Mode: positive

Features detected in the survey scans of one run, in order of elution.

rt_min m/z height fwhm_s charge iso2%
17.96 143.960 3.4e1 8 - -
17.96 201.003 2.9e1 6 - -
17.96 127.462 1.3e1 6 - -
17.96 265.874 1.0e1 4 - -
17.97 140.964 3.1e1 7 - -
17.97 180.993 1.9e1 5 - -
17.98 512.828 3.6e1 6 - -
17.98 288.891 1.7e1 7 - -
17.98 125.472 1.3e1 5 - -
17.98 261.877 9.7e0 4 - -
17.98 264.878 9.1e0 10 - -
17.99 109.024 1.6e1 11 - -
17.99 102.017 1.4e1 4 - -
17.99 334.795 8.6e0 3 - -
17.99 262.851 2.3e1 4 - -
18.00 110.523 2.9e1 9 - -
18.00 127.456 1.9e1 7 - -
18.00 136.465 1.5e1 10 - -
18.00 124.962 1.2e1 6 - -
18.00 281.874 5.1e0 5 - -
18.02 406.800 2.4e1 8 - -
18.02 247.867 1.6e1 6 - -
18.02 185.977 1.1e1 7 - -
18.02 160.969 1.1e1 4 - -
18.03 143.966 3.3e1 3 - -
18.03 184.983 3.0e1 11 - -
18.03 155.988 2.4e1 5 - -
18.04 263.875 3.2e1 5 - -
18.04 138.989 1.9e1 6 - -
18.04 148.970 8.1e0 3 - -
18.05 113.015 6.1e0 4 - -
18.05 157.971 6.1e0 6 - -
18.05 199.420 5.1e0 5 - -
18.05 112.960 3.6e1 12 - -
18.05 117.934 1.9e1 5 - -
18.05 238.372 1.6e1 8 - -
18.05 412.771 1.2e1 7 - -
18.05 359.806 1.1e1 4 - -
18.05 261.900 1.0e1 5 - -
18.05 223.997 6.1e0 4 - -
